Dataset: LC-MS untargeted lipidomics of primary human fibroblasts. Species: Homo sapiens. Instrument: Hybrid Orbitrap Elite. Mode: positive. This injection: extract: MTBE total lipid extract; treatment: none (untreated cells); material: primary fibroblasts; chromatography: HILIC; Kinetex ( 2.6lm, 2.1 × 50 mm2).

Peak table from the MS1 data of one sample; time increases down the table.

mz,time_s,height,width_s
249.170,296,3.8e3,7
371.290,296,3.4e3,10
760.617,297,1.4e4,5
770.606,297,1.2e4,5
833.240,297,9.1e3,4
653.459,297,7.8e3,7
210.185,297,7.0e3,10
478.389,297,7.0e3,5
512.394,297,5.0e3,5
476.306,297,3.9e3,9
835.587,297,1.4e4,5
776.653,297,1.2e4,5
427.378,297,6.8e3,40
816.623,297,4.6e3,10
667.643,297,4.0e3,7
969.501,298,1.0e4,7
1520.166,298,1.0e4,5
234.134,298,5.3e3,16
450.321,298,4.7e3,10
492.404,298,4.5e3,16
728.523,299,1.5e4,7
818.638,299,1.3e4,5
1519.152,299,6.2e3,4
358.295,299,4.9e3,8
613.552,299,4.4e3,18
1493.138,299,3.7e3,3
704.559,300,1.1e4,4
428.337,300,5.7e3,5
366.264,300,5.5e3,7
330.264,300,5.2e3,20
271.227,300,4.8e3,7
750.559,300,3.9e3,7
446.259,301,9.2e3,6
790.607,301,6.1e3,5
444.332,301,5.6e3,10
233.065,302,9.1e3,8
690.544,302,7.9e3,5
313.127,302,5.3e3,9
407.206,302,5.2e3,9
715.427,302,4.9e3,7
733.594,302,9.6e3,3
349.201,302,6.2e3,9
792.623,302,5.7e3,3
287.077,302,5.3e3,4
326.378,303,6.4e3,23
452.394,303,4.5e3,9
262.921,303,4.4e3,6
227.128,303,3.7e3,12
857.599,304,8.5e3,6
445.288,304,7.7e3,9
359.204,304,5.6e3,9
610.577,304,5.4e3,17
834.238,304,4.6e3,6
329.193,304,3.5e3,5
231.067,305,1.4e4,12
389.251,305,1.2e4,7
312.238,305,8.4e3,9
354.249,305,7.8e3,12
279.180,305,6.9e3,13
407.055,305,6.4e3,8
267.196,305,4.6e3,8
251.201,305,4.4e3,12
214.040,305,4.3e3,8
636.593,305,4.0e3,10
210.170,305,3.6e3,7
289.163,305,3.1e3,7
322.259,306,7.3e3,7
224.186,306,6.4e3,6
255.196,306,4.5e3,5
363.253,306,4.4e3,10
742.536,306,3.8e3,6
217.107,306,1.0e4,13
477.368,306,9.3e3,35
387.058,306,7.6e3,16
298.274,306,5.6e3,7
490.286,306,5.6e3,7
416.301,306,5.1e3,7
472.363,306,5.0e3,33
306.134,306,4.6e3,7
513.837,306,3.2e3,12
272.186,307,8.4e3,22
249.206,307,5.3e3,11
350.326,307,4.6e3,5
202.180,307,4.6e3,13
386.326,307,4.5e3,19
296.207,308,9.1e3,5
760.219,308,7.6e3,11
262.253,308,6.5e3,32
235.000,308,6.3e3,8
556.442,308,4.9e3,7
692.559,309,1.9e4,4
405.263,309,8.9e3,12
252.973,309,7.3e3,12
303.948,309,4.7e3,6
221.139,309,4.6e3,12
228.269,309,4.5e3,7
302.898,309,4.5e3,13
245.138,309,3.6e3,7
692.523,310,1.6e4,3
402.321,310,1.2e4,21
287.077,310,8.2e3,4
290.916,310,6.6e3,18
675.472,310,6.0e3,8
600.468,310,4.8e3,7
248.237,310,4.0e3,3
279.232,310,3.8e3,12
277.201,311,6.4e3,17
570.457,311,5.3e3,7
413.362,311,4.6e3,10
678.507,311,1.6e4,3
237.170,311,1.1e4,24
344.228,311,7.5e3,25
450.358,311,7.2e3,9
384.296,311,6.0e3,31
295.227,311,5.7e3,16
514.373,311,5.1e3,7
301.060,311,4.8e3,10
332.331,311,4.2e3,8
792.605,311,3.7e3,6
536.165,312,1.2e4,36
447.347,312,1.2e4,7
346.137,312,1.2e4,16
663.453,312,8.4e3,17
255.159,312,7.8e3,15
313.237,312,7.2e3,40
906.259,312,6.0e3,28
776.579,312,5.8e3,7
212.939,312,5.5e3,16
444.332,312,4.9e3,8
358.295,312,4.1e3,12
289.086,312,3.8e3,8
360.113,312,3.1e3,9
343.924,313,5.5e3,12
368.243,313,4.5e3,8
482.405,313,4.0e3,8
380.337,314,6.4e3,16
440.358,314,5.2e3,21
432.280,314,5.0e3,8
498.379,314,4.7e3,10
268.139,314,3.4e3,7
338.233,315,9.1e3,18
478.389,315,8.5e3,10
407.206,315,7.7e3,9
289.140,315,7.1e3,9
396.332,315,5.1e3,19
327.253,315,4.6e3,7
452.394,315,4.2e3,4
253.216,315,3.2e3,11
312.920,316,7.4e3,23
313.882,316,5.8e3,16
306.135,316,4.9e3,6
276.269,316,4.6e3,7
222.113,316,4.0e3,9
416.232,316,9.9e3,17
337.212,316,9.5e3,16
359.204,316,5.7e3,12
277.910,316,5.2e3,5
288.955,316,3.4e3,6
311.129,317,1.9e4,6
269.205,317,1.9e4,15
373.220,317,1.8e4,4
401.066,317,1.8e4,4
317.193,317,1.4e4,6
349.003,317,1.1e4,5
309.063,317,1.0e4,7
313.127,317,8.5e3,11
354.285,317,8.3e3,21
347.183,317,8.0e3,7
400.071,317,7.9e3,12
315.178,317,7.1e3,16
360.170,317,6.1e3,12
350.327,317,5.9e3,6
467.301,318,1.7e4,3
282.279,318,7.7e3,26
685.203,318,7.4e3,33
297.243,318,6.2e3,13
209.201,318,5.3e3,29
224.186,318,4.9e3,7
400.342,318,4.7e3,18
496.421,318,4.4e3,6
249.170,318,3.7e3,6
399.347,319,1.8e4,30
206.243,319,1.0e4,17
332.139,319,7.7e3,25
210.185,319,7.6e3,14
205.086,319,7.0e3,5
455.348,319,6.9e3,6
534.312,319,6.8e3,4
346.032,319,5.9e3,9
352.306,319,4.6e3,4
330.893,319,4.3e3,10
252.181,319,4.2e3,27
297.262,319,3.1e3,8
283.175,320,5.1e3,8
220.206,320,4.9e3,7
281.196,320,4.6e3,9
238.202,320,4.3e3,7
513.837,320,4.3e3,14
394.353,320,4.2e3,6
210.134,320,6.0e3,13
492.405,320,5.5e3,15
759.453,321,6.0e3,3
514.374,321,5.3e3,20
302.233,321,4.6e3,9
416.301,321,4.4e3,7
250.217,321,3.3e3,9
234.222,322,9.7e3,5
427.378,322,6.7e3,39
269.211,322,6.7e3,9
330.264,322,6.2e3,8
506.420,322,4.0e3,11
306.300,323,9.0e3,12
458.348,323,8.1e3,10
280.092,323,6.5e3,15
526.431,323,5.0e3,12
500.358,323,4.9e3,35
213.112,323,3.7e3,6
256.176,323,3.4e3,4
283.191,323,3.3e3,7
366.264,324,8.8e3,30
610.577,324,7.1e3,30
722.527,324,6.5e3,16
248.237,324,6.3e3,12
225.196,324,6.3e3,21
437.345,324,6.0e3,12
221.074,324,5.2e3,10
328.082,324,3.9e3,6
350.326,324,3.6e3,4
400.350,325,7.8e3,10
600.467,325,4.4e3,4
378.358,325,4.2e3,6
449.337,325,1.5e4,41
444.405,325,1.1e4,11
393.291,325,7.2e3,26
385.061,325,6.3e3,50
344.035,325,5.5e3,21
400.097,325,4.7e3,9
450.358,326,8.6e3,16
428.337,326,6.5e3,16
389.269,326,6.3e3,16
482.405,326,5.2e3,7
430.353,326,4.5e3,6
286.249,326,4.2e3,7
666.639,327,9.9e3,6
388.254,327,7.1e3,28
208.133,327,5.5e3,4
463.317,327,4.9e3,7
450.321,327,4.8e3,22
372.311,327,4.2e3,9
416.337,327,3.8e3,6
217.107,328,1.3e4,23
414.321,328,4.3e3,12
356.192,328,3.8e3,7
206.242,329,1.3e4,49
326.378,329,6.8e3,13
313.237,329,6.7e3,11
212.118,329,6.4e3,14
266.233,329,3.9e3,16
270.279,329,5.5e3,6
271.227,329,5.0e3,25
664.624,329,4.3e3,5
368.243,329,4.3e3,7
352.306,329,3.7e3,7
287.084,330,1.2e4,4
489.314,330,9.0e3,5
635.391,330,7.8e3,7
369.125,330,6.9e3,21
441.332,330,5.3e3,12
346.032,330,4.8e3,4
349.201,330,4.6e3,7
241.180,330,4.6e3,26
484.384,330,4.4e3,11
336.311,331,7.2e3,32
201.112,331,5.5e3,7
235.000,331,4.9e3,3
486.342,331,4.5e3,8
432.280,331,4.0e3,9
314.269,331,4.0e3,8
328.892,332,1.5e4,35
228.196,332,8.3e3,35
416.233,332,7.6e3,14
907.260,332,5.2e3,16
347.183,332,5.2e3,6
284.207,332,4.8e3,20
666.640,333,9.9e3,27
249.206,333,5.5e3,6
537.164,333,5.4e3,5
396.332,333,4.8e3,4
239.106,333,3.6e3,6
359.204,334,7.5e3,8
250.973,334,5.4e3,9
238.217,334,4.6e3,11
401.066,334,1.8e4,7
233.065,334,9.9e3,33
408.245,334,9.7e3,9
338.150,334,8.9e3,25
430.389,334,5.2e3,13
430.316,334,5.1e3,7
363.253,334,4.8e3,8
613.553,334,4.8e3,26
324.202,334,4.5e3,5
416.301,334,4.3e3,6
286.238,334,3.7e3,8
789.685,335,1.1e4,4
251.000,335,9.2e3,21
363.172,335,8.0e3,21
340.212,335,7.1e3,10
389.269,335,6.7e3,4
372.311,335,5.3e3,20
360.170,335,4.4e3,7
202.144,335,4.3e3,11
389.345,335,4.2e3,26
372.319,336,1.6e4,28
722.527,336,7.2e3,21
205.086,336,7.0e3,11
215.080,336,6.4e3,27
234.134,336,5.7e3,6
250.217,336,5.2e3,6
440.358,336,4.2e3,13
289.274,337,1.0e4,21
663.453,337,9.4e3,20
405.263,337,8.7e3,24
512.415,337,7.8e3,30
350.326,337,7.0e3,25
980.279,337,4.4e3,9
220.206,338,9.8e3,7
255.159,338,8.0e3,18
341.924,338,7.5e3,16
681.484,338,7.1e3,18
386.326,338,5.6e3,20
224.186,338,5.0e3,16
268.139,338,4.6e3,21
477.368,339,7.4e3,15
306.134,339,7.3e3,7
839.702,339,7.1e3,6
310.222,339,7.1e3,36
472.363,339,6.9e3,9
556.441,339,6.6e3,7
209.201,339,6.4e3,6
455.348,339,5.0e3,20
827.700,339,1.5e4,5
468.389,339,9.5e3,19
277.144,339,6.3e3,26
444.332,339,5.5e3,18
279.948,339,4.0e3,12
835.666,340,8.5e3,4
235.000,340,4.0e3,7
759.222,341,7.8e3,10
353.252,341,5.8e3,8
252.217,341,5.1e3,22
371.290,341,4.9e3,8
452.394,341,4.2e3,9
280.092,342,1.3e4,20
287.084,342,9.2e3,6
450.357,342,6.4e3,9
271.917,342,5.4e3,64
228.232,342,5.1e3,28
238.201,342,4.3e3,7
230.175,342,4.1e3,5
834.238,342,4.1e3,7
302.233,342,3.8e3,12
287.889,343,1.1e4,28
797.653,343,7.3e3,4
259.098,343,6.6e3,6
223.154,343,6.3e3,17
231.067,343,1.9e4,3
317.193,343,1.1e4,9
511.327,343,8.2e3,4
277.201,343,7.6e3,12
252.189,343,7.1e3,17
657.403,343,6.5e3,7
723.513,343,4.9e3,16
252.181,343,4.2e3,8
258.106,343,3.9e3,7
338.253,343,3.2e3,7
406.202,344,1.5e4,40
685.202,344,6.6e3,7
268.212,344,6.5e3,23
314.915,344,5.2e3,5
470.383,344,4.9e3,5
430.389,344,4.6e3,12
202.144,344,3.6e3,8
733.622,345,9.3e3,3
773.653,345,7.5e3,7
322.259,345,5.7e3,35
456.368,345,5.5e3,10
378.358,345,4.9e3,12
325.220,345,4.8e3,14
611.184,345,4.1e3,10
286.921,345,4.1e3,7
264.085,345,3.7e3,7
314.269,345,3.6e3,7
282.279,346,8.4e3,19
389.268,346,6.3e3,7
414.321,346,6.2e3,21
250.973,346,4.4e3,11
719.606,347,1.4e4,4
358.295,347,7.0e3,6
759.637,348,1.7e4,7
224.128,348,1.4e4,38
